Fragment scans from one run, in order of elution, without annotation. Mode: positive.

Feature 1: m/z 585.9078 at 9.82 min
538.5341 161
477.4197 153
300.1401 212
299.1380 999
233.1786 197
163.1484 151
157.1240 235
137.8689 181
133.0889 161
115.0698 166

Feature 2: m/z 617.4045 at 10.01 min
617.4024 999
615.5797 385
615.1474 198
574.3873 181
451.0261 221
285.1335 181
278.8214 210
206.1357 336
204.1182 207
177.1129 204

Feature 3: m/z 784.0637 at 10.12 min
782.5628 618
780.5436 232
645.4686 283
277.1675 209
261.1703 234
233.1739 276
215.1418 278
186.1215 327
184.0727 999
175.1316 276

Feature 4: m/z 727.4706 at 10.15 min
727.4715 798
725.4966 142
687.4429 156
686.4371 585
685.4337 999
261.1667 208
258.1605 171
229.1396 155
203.1300 205
87.0424 252

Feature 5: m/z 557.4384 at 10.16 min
557.4363 999
515.3210 73
510.4969 69
507.9624 68
447.4661 80
423.3565 69
393.0709 87
335.3030 71
308.9605 73
184.8882 74

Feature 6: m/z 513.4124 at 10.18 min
513.4122 999
471.0428 135
411.2698 125
371.1679 252
291.1090 145
283.2648 143
226.0188 151
191.1476 133
184.8814 133
135.1329 185

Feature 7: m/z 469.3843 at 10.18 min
469.3846 999
440.8842 85
406.3881 99
284.1709 78
272.1174 85
262.8359 101
181.8960 120
140.9906 80
127.0137 104
114.1122 94

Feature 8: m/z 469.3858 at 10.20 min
469.3864 999
437.9669 92
419.0436 96
416.7639 77
325.0052 73
311.2493 83
285.8150 90
281.2328 89
270.2512 93
176.0640 86

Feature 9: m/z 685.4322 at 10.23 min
685.4305 999
618.9186 130
559.4583 124
354.0781 124
344.7610 156
342.8240 126
311.2000 118
272.1956 140
242.2897 116
184.0711 116

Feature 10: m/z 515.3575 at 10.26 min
515.3563 999
513.4119 460
469.3313 181
457.3506 169
419.2798 181
337.2601 189
336.8025 313
242.8565 206
126.0225 356
88.0773 217

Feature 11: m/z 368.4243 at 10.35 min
368.4278 999
325.3339 191
324.3275 208
300.0252 120
256.3092 149
184.1713 134
183.1826 208
166.1556 130
140.9576 120
61.0344 155

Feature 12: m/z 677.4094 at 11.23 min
677.4062 999
675.4503 216
562.2712 183
559.0517 186
385.0884 165
267.1306 201
213.0090 180
197.1082 225
158.9710 162
135.0131 192

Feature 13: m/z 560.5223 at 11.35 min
560.5186 999
558.4261 290
545.4233 264
515.3122 549
454.9769 311
218.9131 251
206.8876 242
162.0808 277
141.9621 298
130.1648 255

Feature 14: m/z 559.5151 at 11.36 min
559.5149 999
557.4386 244
516.3297 196
515.3243 279
309.0087 163
241.7424 153
238.9350 183
163.0896 153
162.9982 163
90.9794 143

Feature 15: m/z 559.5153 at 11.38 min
559.5159 999
520.9882 206
515.3087 212
513.4250 176
379.2471 200
234.8937 180
226.9545 230
168.0340 197
158.9683 227
101.0983 218

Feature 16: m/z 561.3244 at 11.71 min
561.3247 451
559.5142 999
559.3806 470
515.3210 130
408.4507 113
297.0337 120
218.9329 117
184.9761 128
180.1177 110
135.0013 110

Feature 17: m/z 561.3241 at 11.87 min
561.3281 669
559.5189 461
559.3807 999
558.4462 151
516.3254 187
190.8927 126
158.9612 124
120.9980 135
119.0077 122
90.9778 137

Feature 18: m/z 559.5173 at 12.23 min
559.5182 999
515.3170 283
373.1750 143
296.9108 147
226.9484 232
225.2310 143
190.9639 180
158.9630 145
157.1292 143
90.9748 154

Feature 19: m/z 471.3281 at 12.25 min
471.3307 999
469.4403 128
436.3888 94
390.9697 92
285.8125 120
198.8731 99
184.8872 177
136.8696 92
134.0148 85
107.9650 90

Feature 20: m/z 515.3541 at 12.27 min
515.3527 999
513.4002 157
336.8340 121
304.2619 115
303.7939 134
275.8062 123
256.2625 209
150.9761 138
126.9737 115
96.9212 265

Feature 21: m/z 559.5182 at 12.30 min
559.5193 999
515.3134 182
511.4181 248
344.7784 173
289.0643 209
184.8897 197
183.0643 179
162.9961 173
134.0192 239
80.9483 203

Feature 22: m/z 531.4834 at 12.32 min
531.4819 999
485.2646 136
397.8217 127
269.9050 140
236.9919 144
232.7594 142
226.9501 151
176.0640 125
158.9637 334
103.0160 125

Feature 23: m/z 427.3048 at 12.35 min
427.3045 999
323.2205 101
252.9315 134
226.9537 129
214.0896 104
189.0185 103
184.8927 104
158.9675 207
127.0678 108
99.0404 110

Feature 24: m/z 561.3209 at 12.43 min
561.3242 999
559.5188 519
559.3795 883
520.5599 154
516.3260 154
515.3153 261
399.2360 147
218.9145 175
158.9627 196
134.0487 158

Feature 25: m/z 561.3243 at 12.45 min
561.3236 879
559.5140 999
559.3779 503
354.2350 141
302.9616 141
267.1130 160
218.9204 177
216.9250 172
120.0044 146
90.9752 160

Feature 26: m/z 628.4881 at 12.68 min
575.3115 144
562.4723 133
561.5021 798
560.5016 999
354.9469 126
289.0133 168
226.9581 263
200.9480 206
158.9620 126
90.9757 137

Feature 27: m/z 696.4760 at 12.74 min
565.7122 92
562.5090 98
561.5007 342
560.5042 999
560.1562 104
499.8194 93
454.3340 110
261.1632 108
173.1279 90
87.0396 104

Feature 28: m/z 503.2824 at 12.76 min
503.2800 999
501.3484 126
458.3080 161
458.2755 128
457.2708 272
438.2419 155
401.2352 155
332.0928 128
175.0265 130
135.0013 148

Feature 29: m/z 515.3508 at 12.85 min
515.3495 999
513.7741 136
513.2561 112
512.5121 201
470.3467 127
469.3180 177
311.1818 147
260.9499 145
256.2636 127
174.9364 125

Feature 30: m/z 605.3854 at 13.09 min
605.3805 131
603.4704 199
603.4091 951
539.4020 140
538.4042 324
537.3956 999
533.3162 131
401.2559 145
351.2126 145
233.1667 136

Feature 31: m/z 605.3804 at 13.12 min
603.4076 537
539.3510 135
538.3926 197
537.3947 999
470.2542 128
420.1724 132
319.2156 125
243.9405 128
216.9199 125
208.8859 132

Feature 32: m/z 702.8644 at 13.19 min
552.9535 81
430.9144 162
362.9260 207
306.9063 76
294.9421 71
282.6856 69
227.9577 84
226.9515 999
158.9635 111
90.9771 93

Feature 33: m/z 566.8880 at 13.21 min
429.3770 69
294.8594 91
284.3045 61
227.9577 145
226.9495 999
171.0568 74
158.9646 381
138.1021 62
135.8222 59
90.9768 204

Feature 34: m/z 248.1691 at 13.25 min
192.1386 107
167.0796 79
165.1146 108
149.0806 96
148.0841 273
133.0546 150
124.0855 999
122.0628 124
107.0601 182
95.9607 108

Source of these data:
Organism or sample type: Mus musculus
Instrument: maXis
This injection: health: healthy; sex: female; method: extraction ethanol-water (9:1); C18 positive ESI; genotype: germ free; extract: ethanol-water (9:1)
Project: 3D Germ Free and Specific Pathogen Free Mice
